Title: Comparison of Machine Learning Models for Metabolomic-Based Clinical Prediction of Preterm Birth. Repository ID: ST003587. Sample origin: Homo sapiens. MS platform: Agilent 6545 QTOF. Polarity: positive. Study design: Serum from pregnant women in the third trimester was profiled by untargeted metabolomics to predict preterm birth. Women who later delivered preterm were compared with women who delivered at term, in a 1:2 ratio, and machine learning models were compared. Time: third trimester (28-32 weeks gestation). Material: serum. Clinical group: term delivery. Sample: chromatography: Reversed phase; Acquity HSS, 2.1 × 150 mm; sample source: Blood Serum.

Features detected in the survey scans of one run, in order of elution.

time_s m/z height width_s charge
107 155.050 8.0e2 6 -
107 166.018 7.1e2 5 -
107 115.075 5.7e2 5 -
108 235.048 3.7e3 8 -
108 113.963 3.5e3 56 -
108 97.991 5.9e2 6 -
108 179.079 1.2e3 10 -
108 216.130 7.0e2 7 -
108 69.033 5.9e2 5 -
108 169.057 2.3e3 4 -
110 203.139 2.8e3 6 1
110 151.096 1.1e3 5 -
110 188.127 5.6e2 11 -
110 95.026 1.3e3 6 -
110 86.518 2.4e3 53 -
111 201.073 1.3e3 31 -
111 125.069 6.5e2 5 -
112 147.052 7.1e2 9 -
112 255.084 2.2e3 8 1
113 143.068 3.6e3 6 -
113 259.078 1.4e3 8 -
113 247.114 7.1e2 5 -
113 217.098 8.3e2 9 -
114 187.057 2.8e3 6 -
114 137.998 6.9e2 5 -
114 235.035 3.6e3 6 1
114 293.147 3.1e3 6 -
114 210.074 2.7e3 7 -
114 157.047 1.5e3 5 -
114 275.109 1.4e3 10 -
114 116.017 1.3e3 5 -
114 124.544 7.3e2 10 -
115 223.105 3.1e3 8 1
115 196.094 3.3e3 6 1
116 171.020 3.0e3 6 -
116 269.185 2.0e3 8 1
116 291.167 7.7e2 6 -
116 141.072 2.3e3 10 -
117 147.002 2.2e3 9 -
117 100.076 1.4e3 11 -
117 189.123 5.6e2 6 -
117 113.523 2.3e3 7 -
117 277.058 1.8e3 7 -
117 217.038 1.4e3 8 -
117 242.011 5.6e2 8 -
118 168.035 7.1e2 13 -
118 181.058 1.4e3 6 -
118 166.040 1.2e3 5 -
118 130.086 9.0e2 7 -
118 139.535 5.9e2 6 -
118 359.067 8.2e2 5 -
119 246.206 9.9e2 7 -
119 93.010 8.2e2 8 -
119 159.076 5.9e2 7 -
119 90.091 1.5e3 11 -
119 273.094 1.3e3 12 -
119 231.017 1.2e3 6 -
119 88.932 6.9e2 82 -
119 204.123 2.5e3 7 -
119 213.092 1.4e3 7 -
120 182.079 1.4e3 7 -
120 217.154 3.4e3 12 -
120 97.968 6.8e2 83 -
121 234.133 1.8e3 13 -
121 183.063 1.2e3 7 -
121 185.039 5.8e2 6 -
122 239.077 1.5e3 7 -
122 88.075 8.3e2 8 -
122 198.989 5.6e2 53 -
123 253.118 2.5e3 6 -
123 262.128 8.7e2 11 -
123 321.140 8.3e2 11 -
124 239.175 7.0e2 6 -
125 101.116 9.9e2 5 -
125 170.154 8.5e2 6 -
125 144.048 2.5e3 4 -
126 159.065 6.0e2 8 -
126 188.128 6.9e2 8 -
126 281.090 6.4e2 4 -
127 127.073 1.5e3 7 -
127 122.097 1.4e3 10 -
127 198.074 4.2e3 6 -
127 189.043 2.2e3 5 -
127 118.047 7.4e2 3 -
127 81.010 6.0e2 7 -
129 458.095 2.1e3 8 -
130 191.079 4.2e3 8 1
130 187.094 3.7e3 6 -
130 166.047 1.0e3 11 -
130 242.099 9.2e2 7 -
130 220.546 5.9e2 10 -
130 227.052 1.4e3 7 -
130 382.021 1.0e3 7 -
130 289.125 8.6e2 14 -
131 372.065 3.0e3 9 -
131 366.050 1.1e3 7 -
131 132.053 6.5e2 6 -
131 210.112 5.5e2 12 -
131 347.075 1.7e3 6 2
131 345.127 1.5e3 7 1
